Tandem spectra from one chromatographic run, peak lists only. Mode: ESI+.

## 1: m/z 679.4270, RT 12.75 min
679.4274 100% | 651.3812 28% | 234.1836 20% | 643.4520 18% | 478.4286 18% | 224.1375 11% | 336.2596 11% | 364.1554 11% | 455.1157 11% | 350.2151 11%

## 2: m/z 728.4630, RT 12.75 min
644.3558 100% | 615.0424 95% | 80.9526 90% | 303.2322 88% | 537.3575 76% | 402.2037 63% | 391.3443 54% | 562.3549 54% | 285.2705 51% | 388.0444 49%

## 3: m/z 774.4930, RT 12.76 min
774.4969 100% | 575.0135 5% | 612.3036 5% | 167.1208 3% | 745.0099 3% | 539.3470 2% | 503.6685 2% | 517.9081 2% | 374.7517 2% | 629.0052 2%

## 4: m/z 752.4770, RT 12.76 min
752.4681 100% | 605.4065 16% | 165.1008 13% | 355.0763 13% | 213.1531 12% | 233.1804 11% | 710.7134 10% | 533.2916 9% | 689.4531 8% | 731.4718 7%

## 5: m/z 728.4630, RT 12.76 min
99.1214 100% | 162.9871 100% | 324.2008 80% | 564.0231 67% | 338.2426 64% | 699.4677 60% | 161.1188 58% | 346.9739 58% | 684.3848 56% | 115.0264 53%

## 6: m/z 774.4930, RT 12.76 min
774.5010 100% | 589.1974 2% | 608.2663 2% | 233.0947 2% | 417.2029 2% | 117.0943 2% | 231.1663 2% | 440.3036 2% | 557.9542 2% | 647.4244 2%

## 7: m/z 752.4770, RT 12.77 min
752.4860 100% | 381.0352 3% | 227.0491 3% | 649.4307 3% | 685.4416 3% | 453.1274 2% | 377.0409 2% | 694.3624 2% | 492.0791 1% | 730.9783 1%

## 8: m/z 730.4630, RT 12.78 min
195.0051 100% | 685.3668 45% | 648.7567 44% | 341.0769 41% | 526.3987 40% | 629.0936 38% | 685.9500 38% | 632.5059 34% | 400.2614 33% | 446.3455 33%

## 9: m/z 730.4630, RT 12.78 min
401.2451 100% | 685.5066 64% | 443.0406 58% | 133.0869 41% | 452.1983 37% | 286.1942 33% | 713.4747 33% | 233.1779 31% | 257.1552 31% | 502.0150 31%

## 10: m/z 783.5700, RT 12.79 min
393.2993 100% | 413.2687 50% | 394.3011 22% | 414.2679 7% | 394.3174 6% | 695.3685 3% | 615.3353 2% | 717.1433 2% | 334.0271 2% | 630.9266 2%

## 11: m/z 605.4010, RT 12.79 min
331.1411 100% | 439.1428 86% | 434.2701 78% | 403.2672 66% | 504.2770 66% | 389.2095 58% | 547.2617 56% | 317.1028 54% | 390.2743 52% | 414.3133 50%

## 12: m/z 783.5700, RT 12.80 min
393.3019 100% | 413.2703 28% | 394.3061 11% | 483.1964 3% | 338.2456 2% | 198.8870 2% | 575.3468 2% | 393.2278 2%

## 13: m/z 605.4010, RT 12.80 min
605.4056 100% | 390.2844 22% | 599.5477 21% | 287.1799 20% | 250.1595 19% | 232.0926 18% | 559.4276 18% | 420.1893 16% | 592.0518 16% | 117.0881 16%

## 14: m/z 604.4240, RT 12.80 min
255.2324 100% | 259.1388 53% | 402.3171 43% | 256.2392 42% | 594.7734 38% | 370.2794 34% | 299.2666 30% | 412.1928 30% | 375.2095 29% | 416.9713 29%

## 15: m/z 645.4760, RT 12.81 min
373.1984 100% | 288.1689 52% | 255.2457 50% | 139.0172 44% | 138.1225 41% | 545.9834 41% | 558.2584 39% | 589.4469 39% | 367.1506 38% | 211.1481 36%

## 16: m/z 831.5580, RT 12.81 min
831.5566 100% | 355.0687 27% | 816.2252 11% | 281.0591 10% | 281.0477 9% | 429.0806 9% | 221.0854 8% | 664.3443 6% | 282.0598 5% | 415.0297 5%

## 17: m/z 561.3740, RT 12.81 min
520.2603 100% | 521.2684 71% | 80.9427 66% | 504.8378 52% | 520.2778 42% | 521.3600 38% | 322.1996 37% | 391.2877 35% | 448.8745 32% | 475.3859 32%

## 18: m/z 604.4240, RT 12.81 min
255.2340 100% | 391.2533 17% | 521.2935 14% | 256.2343 8% | 256.2502 8% | 541.2323 8% | 475.3486 8% | 117.0880 7% | 434.0104 7% | 569.3869 7%

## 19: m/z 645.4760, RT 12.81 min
402.1307 100% | 477.0303 95% | 341.2049 62% | 166.0982 53% | 385.2107 46% | 582.3755 41% | 433.2393 39% | 245.9902 37% | 64.9805 33% | 484.0762 33%

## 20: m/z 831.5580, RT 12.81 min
831.5538 100% | 281.0545 24% | 355.0708 23% | 356.0844 7% | 233.1819 5% | 441.3061 5% | 504.1333 4% | 577.1309 4% | 595.5524 4% | 356.0655 4%

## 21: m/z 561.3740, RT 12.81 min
561.3752 100% | 520.2636 23% | 473.7451 20% | 287.1503 19% | 464.3853 15% | 516.1729 14% | 303.0380 13% | 175.1351 11% | 136.0567 11% | 191.0599 11%

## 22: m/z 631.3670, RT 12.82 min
446.1410 100% | 390.2615 49% | 551.3340 45% | 457.3108 38% | 257.7352 36% | 245.1138 33% | 113.0596 32% | 567.4684 32% | 179.1790 27% | 191.0430 27%

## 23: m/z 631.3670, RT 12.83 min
586.4835 100% | 543.4695 58% | 228.1621 48% | 583.8935 43% | 588.3781 39% | 613.5385 39% | 535.3435 38% | 422.7365 36% | 293.1804 35% | 573.3958 33%

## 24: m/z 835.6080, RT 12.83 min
835.6139 100% | 356.0764 11% | 664.4577 8% | 476.2448 6% | 319.2300 6% | 817.6411 4% | 563.4991 4% | 358.0899 4% | 511.2373 4% | 344.0039 4%

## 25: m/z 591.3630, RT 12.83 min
591.3657 100% | 209.1169 47% | 273.1511 25% | 301.1732 23% | 79.0565 21% | 509.7825 21% | 351.0694 20% | 146.0856 16% | 183.0587 15% | 492.0791 15%

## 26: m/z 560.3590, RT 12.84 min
519.2718 100% | 543.4770 52% | 520.2676 49% | 547.8625 49% | 444.3581 48% | 153.1310 41% | 137.1351 37% | 519.2493 37% | 291.2237 36% | 155.0434 35%

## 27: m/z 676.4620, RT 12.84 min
623.4046 100% | 434.4820 76% | 443.9346 76% | 393.0893 67% | 470.2675 65% | 107.9651 60% | 584.0841 60% | 617.3941 47% | 155.0803 45% | 351.3622 44%

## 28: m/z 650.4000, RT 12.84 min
451.3126 100% | 333.1776 61% | 273.2063 52% | 346.1725 52% | 287.1612 46% | 642.3662 43% | 329.1779 39% | 572.6644 39% | 124.0820 37% | 59.0497 35%

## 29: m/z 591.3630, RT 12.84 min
447.2330 100% | 529.2422 100% | 203.0424 94% | 363.0901 94% | 545.1979 91% | 336.2076 83% | 357.0543 74% | 540.3574 71% | 189.9713 69% | 131.1072 63%

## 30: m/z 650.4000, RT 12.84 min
650.4086 100% | 114.1461 14% | 620.9276 11% | 405.3328 9% | 605.3635 7% | 254.1219 7% | 308.2346 7% | 255.2391 6% | 329.1317 6% | 221.1339 6%

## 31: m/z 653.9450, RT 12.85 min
620.4085 100% | 460.9438 50% | 354.1620 43% | 133.0844 38% | 584.1775 32% | 451.0185 28% | 562.3368 26% | 595.7612 26% | 609.3890 26% | 89.0577 21%

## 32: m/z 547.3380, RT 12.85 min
295.1022 100% | 238.2238 66% | 317.1815 62% | 501.3547 51% | 330.6770 43% | 473.9741 41% | 335.1842 38% | 376.3217 36% | 506.3973 36% | 228.2179 34%

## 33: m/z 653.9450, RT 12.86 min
101.0585 100% | 565.3702 91% | 620.4030 91% | 621.4202 82% | 147.0670 61% | 147.0749 61% | 263.1255 61% | 619.5052 59% | 165.0154 57% | 630.0735 57%

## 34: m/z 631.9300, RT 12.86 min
259.1472 100% | 379.7941 77% | 115.0765 68% | 409.0163 65% | 207.1648 62% | 276.1891 62% | 337.2005 62% | 221.1461 57% | 115.1216 55% | 101.0625 48%

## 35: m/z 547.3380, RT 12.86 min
313.1381 100% | 413.2278 59% | 506.3446 59% | 385.1653 52% | 520.2900 48% | 374.9176 47% | 159.0846 43% | 249.1778 41% | 458.1147 40% | 502.3118 38%

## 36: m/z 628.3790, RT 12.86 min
133.0887 100% | 101.0309 98% | 171.1439 85% | 598.8891 77% | 546.3177 69% | 587.5813 68% | 589.3906 61% | 294.2086 60% | 567.4393 53% | 59.0479 45%

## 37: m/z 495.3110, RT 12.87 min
454.3532 100% | 283.1837 78% | 441.4312 67% | 133.0911 60% | 241.1419 52% | 233.2348 50% | 454.3139 47% | 481.1331 45% | 327.1574 43% | 177.1663 41%

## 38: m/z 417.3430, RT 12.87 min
201.1354 100% | 177.1658 72% | 140.0769 53% | 287.2745 46% | 165.0206 41% | 218.2180 37% | 163.0574 31% | 256.0876 31% | 277.1424 31% | 325.2679 31%

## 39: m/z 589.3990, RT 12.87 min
222.1366 100% | 304.2273 96% | 71.0855 94% | 499.2943 85% | 257.0770 66% | 365.0320 60% | 436.1043 57% | 133.0889 53% | 455.0095 53% | 270.9284 51%

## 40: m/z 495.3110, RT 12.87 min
133.0865 100% | 454.3945 98% | 414.3328 71% | 283.1851 55% | 455.2120 47% | 415.3338 44% | 280.1188 40% | 164.1181 39% | 486.0073 36% | 301.0911 35%

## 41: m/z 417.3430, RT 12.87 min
146.0006 100% | 389.2091 77% | 252.1657 74% | 356.1977 74% | 267.1740 57% | 173.1276 55% | 377.2969 55% | 221.1160 53% | 149.0279 51% | 215.0707 49%

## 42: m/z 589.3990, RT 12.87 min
387.1714 100% | 162.9510 45% | 507.9561 43% | 555.3346 43% | 567.2862 43% | 329.0537 41% | 549.4716 40% | 516.2792 36% | 528.3802 36% | 549.3992 36%

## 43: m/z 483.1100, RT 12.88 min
256.2781 100% | 283.1851 85% | 282.1859 58% | 441.2830 57% | 466.4214 57% | 442.2971 56% | 442.3226 51% | 466.3371 40% | 134.0930 35% | 442.2759 35%

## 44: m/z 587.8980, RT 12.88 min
131.1076 100% | 301.0993 96% | 447.3418 82% | 364.3309 72% | 532.4169 68% | 144.0744 64% | 515.3724 62% | 217.0767 60% | 89.0815 56% | 266.1745 56%

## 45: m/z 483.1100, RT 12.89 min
442.3283 100% | 383.2804 86% | 89.0583 68% | 220.9902 61% | 441.2925 58% | 168.1037 56% | 261.1136 40% | 442.2953 39% | 250.2134 34% | 449.3693 34%

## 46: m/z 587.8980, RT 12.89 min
387.1557 100% | 377.2969 85% | 490.4726 73% | 554.8631 67% | 487.3470 65% | 417.2952 47% | 133.0837 45% | 356.0706 45% | 527.4711 45% | 256.3234 40%

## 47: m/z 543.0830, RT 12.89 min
252.2001 100% | 438.1386 89% | 486.2767 57% | 515.7214 55% | 144.0776 53% | 447.3138 53% | 485.3097 52% | 233.1602 44% | 233.1796 36% | 499.3465 28%

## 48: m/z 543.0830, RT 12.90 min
429.3141 100% | 494.3816 90% | 297.2882 80% | 396.0227 58% | 331.2139 42% | 435.3754 42% | 144.0768 41% | 261.0675 41% | 315.0371 41% | 411.1093 41%

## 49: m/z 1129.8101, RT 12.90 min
795.0532 100% | 768.9601 87% | 752.5280 65% | 1088.9529 61% | 664.4572 51% | 670.9562 47% | 883.1383 47% | 671.4669 43% | 967.5564 39% | 730.5494 37%

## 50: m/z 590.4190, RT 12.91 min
532.3553 100% | 187.1590 68% | 505.4109 62% | 405.2229 60% | 216.1641 53% | 250.1398 49% | 519.4313 49% | 165.0735 45% | 253.1791 40% | 507.3396 40%

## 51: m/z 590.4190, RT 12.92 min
532.3585 100% | 307.1484 22% | 87.0453 20% | 525.8574 19% | 250.1545 17% | 343.2738 17% | 477.3104 17% | 533.3756 17% | 309.1369 15% | 410.0984 15%

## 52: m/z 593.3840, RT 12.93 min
452.0121 100% | 273.1657 98% | 205.2083 80% | 159.1424 70% | 444.2797 66% | 576.4321 64% | 207.1322 62% | 553.3766 60% | 216.9300 54% | 303.0974 54%

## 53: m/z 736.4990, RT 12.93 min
197.1296 100% | 99.0888 57% | 334.2267 56% | 696.9800 40% | 537.4463 34% | 663.3995 34% | 709.4474 34% | 103.0125 33% | 539.0104 33% | 596.9600 30%

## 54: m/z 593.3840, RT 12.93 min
593.3868 100% | 553.3648 19% | 424.0260 16% | 405.2815 15% | 266.1653 14% | 575.4572 14% | 351.2927 13% | 117.0922 10% | 505.3734 10% | 137.0640 10%

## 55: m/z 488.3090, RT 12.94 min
488.3156 100% | 312.2812 29% | 389.2292 19% | 266.0049 15% | 135.0938 15% | 135.0823 12% | 444.0363 11% | 237.1423 8% | 268.1956 8% | 223.1220 7%

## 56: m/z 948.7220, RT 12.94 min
948.7202 100% | 341.3464 23% | 932.6965 17% | 931.7006 17% | 133.0868 13% | 651.3295 11% | 744.3156 10% | 832.2014 10% | 161.1236 8% | 474.5810 8%

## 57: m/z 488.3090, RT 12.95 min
216.9598 100% | 154.9761 92% | 247.0503 84% | 372.3307 79% | 261.1163 68% | 221.1355 66% | 300.2389 66% | 396.8420 63% | 209.0307 55% | 445.3462 55%

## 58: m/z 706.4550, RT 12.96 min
508.3440 100% | 477.2556 44% | 661.4002 43% | 502.1944 40% | 465.0922 38% | 375.1225 35% | 491.3118 35% | 537.9105 32% | 664.4753 27% | 449.1900 26%

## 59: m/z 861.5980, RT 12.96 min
861.6023 100% | 844.6398 13% | 131.0756 11% | 844.5992 11% | 519.3588 9% | 310.2115 7% | 843.6415 7% | 175.1010 7% | 660.0755 6% | 788.5716 6%

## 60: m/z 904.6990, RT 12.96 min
904.6919 100% | 887.6627 35% | 177.1141 23% | 341.3462 18% | 451.2876 9% | 179.1289 8% | 505.3345 7% | 353.2134 7% | 636.3890 7% | 888.2888 7%

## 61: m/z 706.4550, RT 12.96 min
448.3241 100% | 462.0245 82% | 461.3632 63% | 632.4482 63% | 661.4105 61% | 498.2204 56% | 307.1482 46% | 601.3854 46% | 611.0568 44% | 146.1113 42%

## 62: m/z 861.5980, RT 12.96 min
861.6100 100% | 787.5847 21% | 90.0762 16% | 787.5509 16% | 117.0956 10% | 133.0828 10% | 844.6444 9% | 845.6909 9% | 657.5189 8% | 175.1345 7%

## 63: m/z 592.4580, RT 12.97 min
269.0630 100% | 423.2277 90% | 412.1518 86% | 315.1524 65% | 311.2990 53% | 493.6686 51% | 582.1832 51% | 336.2226 47% | 574.2635 47% | 421.2543 45%

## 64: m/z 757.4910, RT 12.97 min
757.4976 100% | 721.5119 6% | 295.1082 5% | 717.2959 4% | 569.2812 4% | 95.0819 4% | 612.3599 3% | 131.0643 3% | 175.0990 3% | 271.1929 3%

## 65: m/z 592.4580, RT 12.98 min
592.4540 100% | 191.1913 56% | 238.9557 46% | 510.9436 46% | 456.2627 44% | 223.0857 42% | 121.0995 41% | 365.0647 41% | 246.1374 39% | 186.0846 37%

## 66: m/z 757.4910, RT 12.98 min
757.4985 100% | 618.5239 7% | 614.5790 4% | 480.1366 3% | 730.9384 3% | 683.4467 3% | 415.0365 2% | 635.3263 2% | 235.0496 2% | 419.9326 2%

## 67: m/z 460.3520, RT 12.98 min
148.0182 100% | 204.1403 89% | 231.0058 87% | 249.1887 55% | 403.3741 46% | 134.9801 38% | 122.1061 34% | 317.2219 34% | 107.0854 33% | 205.0567 33%

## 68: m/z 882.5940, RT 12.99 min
882.5933 100% | 866.5373 17% | 369.2473 13% | 495.8127 8% | 545.7348 8% | 677.4147 8% | 800.9276 8% | 656.4752 8% | 823.6025 7% | 757.0042 7%

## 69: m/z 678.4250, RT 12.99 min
175.1463 100% | 640.7560 91% | 291.2166 83% | 204.1594 70% | 245.0847 68% | 229.0843 64% | 535.1961 64% | 672.7931 60% | 412.1013 57% | 676.5959 55%

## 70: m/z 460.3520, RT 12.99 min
460.3469 100% | 371.3416 21% | 299.2664 19% | 420.3465 18% | 139.9156 17% | 316.1422 16% | 151.0697 15% | 403.2876 14% | 250.1502 12% | 317.1131 12%

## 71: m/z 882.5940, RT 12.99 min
882.6006 100% | 827.0120 9% | 283.2693 7% | 789.6086 6% | 273.1902 5% | 665.0911 5% | 600.5442 5% | 871.5912 5% | 800.9800 5% | 449.3477 4%

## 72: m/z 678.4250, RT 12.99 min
157.1223 100% | 639.3844 96% | 490.3780 79% | 569.8206 71% | 462.0412 69% | 366.2546 65% | 603.6894 60% | 478.3136 58% | 229.1564 56% | 250.1794 56%

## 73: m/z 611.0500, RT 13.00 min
254.8813 100% | 553.0601 53% | 346.2829 40% | 408.3493 39% | 575.4404 31% | 334.2263 30% | 352.1594 29% | 548.5214 29% | 133.0962 25% | 528.9606 25%

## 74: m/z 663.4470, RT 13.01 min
591.0516 100% | 384.2737 91% | 112.1156 53% | 552.3337 53% | 247.2427 51% | 335.2292 51% | 322.1853 49% | 301.1325 47% | 551.3402 47% | 646.4656 47%

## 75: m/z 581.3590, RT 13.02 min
554.3243 100% | 218.0865 47% | 457.9277 41% | 475.0027 35% | 463.4751 33% | 564.4579 32% | 161.0805 27% | 404.1691 27% | 142.0818 24% | 210.9985 24%

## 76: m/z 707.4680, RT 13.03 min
175.1331 100% | 327.1519 100% | 273.2131 80% | 117.0854 61% | 643.2971 61% | 430.2303 58% | 551.3249 54% | 632.6896 54% | 666.9522 51% | 618.1895 49%

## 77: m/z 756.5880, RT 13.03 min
127.1576 100% | 756.5898 70% | 544.3105 58% | 740.5150 52% | 111.0500 51% | 89.0581 45% | 551.7168 45% | 538.0244 37% | 412.7333 35% | 176.0982 32%

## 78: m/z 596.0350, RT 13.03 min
133.0881 100% | 567.3574 90% | 376.3214 87% | 454.1918 84% | 196.0772 81% | 279.0521 81% | 238.1773 77% | 578.4557 77% | 235.0057 74% | 403.2256 74%

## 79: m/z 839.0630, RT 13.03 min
839.0730 100% | 817.4834 22% | 677.2178 11% | 834.6395 9% | 559.3986 9% | 390.0980 7% | 545.3417 7% | 596.5402 7% | 657.4431 7% | 776.4884 7%

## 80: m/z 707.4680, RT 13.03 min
707.4671 100% | 663.4491 63% | 117.0960 24% | 607.3969 18% | 229.8003 14% | 645.4255 11% | 662.4109 11% | 233.1686 9% | 519.3767 9% | 349.2595 8%

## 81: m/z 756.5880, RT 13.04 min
117.1041 100% | 221.1393 87% | 711.5677 79% | 723.0077 77% | 241.0376 64% | 533.8083 64% | 197.2469 57% | 722.0449 57% | 722.4918 57% | 661.4355 55%

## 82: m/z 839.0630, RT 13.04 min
839.0699 100% | 770.9539 14% | 675.5024 11% | 822.5902 9% | 422.0847 8% | 542.2366 6% | 826.0499 6% | 709.2534 6% | 553.0571 5% | 777.4912 5%

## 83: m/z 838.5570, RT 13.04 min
838.5494 100% | 786.1497 6% | 282.0547 6% | 524.9984 6% | 804.5933 5% | 59.0520 5% | 798.4976 4% | 170.1201 4% | 381.2677 4% | 716.4766 4%

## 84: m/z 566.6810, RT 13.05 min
462.9720 100% | 221.1361 81% | 545.8547 75% | 460.2642 72% | 412.2902 69% | 348.2997 67% | 280.2625 61% | 443.3663 61% | 485.3932 56% | 532.4728 56%

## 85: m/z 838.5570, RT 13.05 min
838.5587 100% | 726.6299 4% | 794.5603 3% | 652.4311 3% | 622.7737 3% | 761.5109 3% | 558.4309 2% | 796.0758 2% | 281.8474 2% | 642.2343 2%

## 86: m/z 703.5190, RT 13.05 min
585.9641 100% | 633.4575 95% | 365.9129 86% | 579.1978 86% | 318.2625 67% | 357.2809 60% | 400.1849 60% | 650.8526 60% | 117.1024 57% | 133.0887 57%

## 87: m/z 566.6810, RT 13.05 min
485.2958 100% | 548.2962 52% | 327.9669 45% | 111.1142 44% | 526.3372 40% | 146.0832 33% | 255.1852 32% | 550.4816 32% | 96.0818 30% | 503.4377 29%

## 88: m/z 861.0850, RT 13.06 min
861.0802 100% | 828.2533 12% | 219.0587 8% | 813.0328 7% | 754.9791 7% | 233.1754 7% | 647.9316 6% | 382.9509 6% | 691.0721 6% | 386.2147 5%

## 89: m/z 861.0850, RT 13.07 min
845.2847 100% | 632.4542 95% | 441.2933 90% | 691.9553 83% | 787.5887 80% | 583.5283 68% | 342.3393 61% | 545.3093 59% | 117.0897 54% | 479.1577 51%

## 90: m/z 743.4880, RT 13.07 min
195.0023 100% | 503.3160 87% | 233.1815 65% | 253.1387 51% | 726.5981 43% | 505.1287 42% | 683.4862 39% | 531.4448 36% | 431.0500 34% | 501.3980 33%

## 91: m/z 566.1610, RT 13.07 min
443.7979 100% | 371.1281 89% | 282.0552 77% | 484.9706 61% | 462.6711 60% | 281.0612 58% | 300.3050 51% | 398.2422 51% | 134.0400 44% | 284.7213 44%

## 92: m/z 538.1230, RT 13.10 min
223.0637 100% | 281.0495 87% | 223.0803 30% | 282.0549 27% | 171.1036 20% | 209.0355 19% | 281.0698 13% | 415.0499 13% | 147.0678 12% | 251.1864 10%

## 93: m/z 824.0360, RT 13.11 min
661.1920 100% | 796.0256 85% | 345.1065 82% | 349.2590 82% | 658.4437 82% | 207.1479 79% | 367.2722 74% | 644.4916 74% | 97.1005 65% | 217.1865 62%

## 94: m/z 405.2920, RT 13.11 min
149.0282 100% | 124.0406 51% | 163.0610 44% | 135.1188 39% | 149.0346 36% | 205.1992 24% | 258.1519 24% | 125.1009 23% | 57.0694 23% | 399.2214 23%

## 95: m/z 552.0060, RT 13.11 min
295.3281 100% | 351.0030 59% | 497.2740 50% | 288.0386 45% | 361.2849 45% | 310.0233 43% | 118.1003 41% | 227.1263 41% | 450.9716 41% | 115.0727 36%

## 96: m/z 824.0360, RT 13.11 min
463.3139 100% | 648.4632 59% | 768.3407 42% | 479.3296 37% | 737.4390 36% | 474.9993 30% | 241.1777 29% | 656.2037 27% | 382.7805 25% | 508.3883 24%

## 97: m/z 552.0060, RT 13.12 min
552.0104 100% | 269.0092 55% | 440.2107 35% | 122.9482 31% | 263.2115 26% | 275.0952 25% | 384.2087 24% | 413.1906 24% | 210.1476 20%

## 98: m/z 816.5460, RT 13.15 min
816.5428 100% | 771.5458 9% | 776.3914 9% | 153.0979 7% | 800.5577 6% | 776.4321 5% | 357.0616 5% | 770.4982 5% | 423.2896 5% | 655.0415 4%

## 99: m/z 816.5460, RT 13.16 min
816.5491 100% | 647.5181 5% | 227.2122 4% | 289.1349 4% | 530.7798 3% | 673.0963 3% | 430.1119 3% | 615.1711 3% | 355.0658 3% | 397.2908 3%

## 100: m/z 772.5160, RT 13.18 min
772.5194 100% | 117.0913 3% | 251.1941 2% | 578.3690 2% | 297.1760 1% | 586.5409 1% | 676.3997 1% | 221.0842 1% | 350.2588 1% | 765.3792 1%

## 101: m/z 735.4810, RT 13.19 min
735.4885 100% | 233.1805 17% | 405.1790 12% | 601.0089 12% | 646.5250 6% | 318.0504 6% | 319.3235 5% | 190.0665 5% | 700.6661 4% | 470.7751 4%

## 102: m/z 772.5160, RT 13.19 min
772.5213 100% | 209.0228 2% | 590.1904 2% | 147.1046 2% | 342.3025 2% | 753.8256 2% | 421.0227 2% | 487.2021 2% | 404.4367 1% | 534.2689 1%

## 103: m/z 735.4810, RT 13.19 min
735.4820 100% | 469.2881 7% | 488.8011 7% | 661.4379 6% | 137.1357 6% | 603.4554 6% | 133.0863 5% | 260.1555 5% | 477.2863 5% | 463.2527 5%

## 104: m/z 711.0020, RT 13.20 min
157.0984 100% | 157.1109 70% | 665.4780 59% | 447.2959 56% | 186.1215 54% | 667.3398 54% | 253.2174 50% | 563.3366 46% | 661.4514 46% | 303.2118 44%

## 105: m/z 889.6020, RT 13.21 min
326.9224 100% | 705.4196 29% | 759.4714 23% | 813.9850 23% | 193.1465 22% | 709.1819 19% | 145.9952 18% | 395.0563 18% | 555.0123 18% | 574.5287 18%

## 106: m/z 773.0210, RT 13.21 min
773.0216 100% | 365.1321 4% | 551.1533 3% | 390.1731 3% | 295.1182 3% | 355.2321 3% | 290.2694 2% | 758.6221 2% | 497.5822 2% | 723.4827 2%

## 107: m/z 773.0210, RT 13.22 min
773.0262 100% | 444.1530 6% | 764.8186 5% | 627.0046 5% | 273.1956 5% | 718.0936 4% | 363.2520 4% | 502.3017 3% | 616.3332 3% | 743.4189 3%

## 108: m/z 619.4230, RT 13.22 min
601.4955 100% | 413.2962 70% | 573.5088 67% | 433.3271 65% | 601.5496 60% | 393.3531 56% | 197.0845 54% | 351.2603 51% | 321.2384 49% | 424.2787 47%

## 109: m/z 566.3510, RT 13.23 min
566.3550 100% | 219.2148 24% | 531.4094 22% | 396.2301 19% | 407.0988 17% | 483.9442 17% | 240.0458 17% | 73.0669 14% | 171.1373 14% | 425.1691 14%

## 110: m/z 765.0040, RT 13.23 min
765.0015 100% | 707.1886 57% | 708.1784 39% | 707.1537 25% | 597.3271 24% | 544.4479 20% | 172.1552 15% | 506.3438 12% | 101.0632 12% | 447.2965 11%

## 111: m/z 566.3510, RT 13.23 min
417.2493 100% | 443.7994 88% | 311.2507 80% | 279.1917 75% | 341.2259 60% | 506.3573 53% | 549.3694 53% | 171.1175 50% | 298.2821 50% | 441.2984 50%

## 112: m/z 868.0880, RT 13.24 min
868.0935 100% | 732.4758 14% | 586.9827 13% | 548.3663 10% | 700.0885 10% | 480.0955 10% | 775.4954 9% | 449.3704 9% | 649.4009 9% | 711.3972 7%

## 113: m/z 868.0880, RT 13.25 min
868.0767 100% | 633.3638 15% | 253.2271 14% | 159.1207 13% | 233.1660 10% | 655.7574 10% | 451.1967 7% | 779.6778 7% | 810.0427 7% | 700.3423 6%

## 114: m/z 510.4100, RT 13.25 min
250.1535 100% | 235.0338 72% | 283.1803 52% | 131.0744 51% | 450.4064 51% | 111.0424 48% | 255.2415 39% | 403.1420 38% | 309.0604 33% | 459.7468 33%

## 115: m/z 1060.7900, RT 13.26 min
227.2051 100% | 227.1923 39% | 958.7365 24% | 540.3929 18% | 1039.2147 15% | 442.2999 13% | 767.2731 12% | 561.3865 12% | 1049.2894 12%

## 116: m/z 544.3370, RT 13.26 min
405.2404 100% | 124.9818 86% | 447.3012 67% | 485.3587 64% | 457.4489 57% | 229.1556 50% | 355.0329 50% | 483.4522 50% | 121.0665 48% | 399.9502 48%

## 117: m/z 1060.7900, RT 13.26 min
1060.7780 100% | 227.2012 12% | 671.1541 6% | 557.4715 5% | 491.3651 4% | 553.6154 3% | 911.3861 3% | 451.3518 3% | 359.2914 2% | 711.4890 2%

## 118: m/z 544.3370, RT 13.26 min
357.1249 100% | 357.2365 84% | 457.3066 84% | 369.1636 80% | 457.4387 80% | 504.4296 80% | 515.3046 80% | 460.1902 76% | 201.1078 72% | 265.0659 72%

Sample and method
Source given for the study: cover crops
Preparation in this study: Root exudates analyzed by UPLC coupled to Xevo G2-XS Q-TOF mass spectrometer in fast DDA mode.
Material: root exudate
Dataset: CoverCrop RootExudates LCMS/MS DDA
Keywords: cover crops
Repository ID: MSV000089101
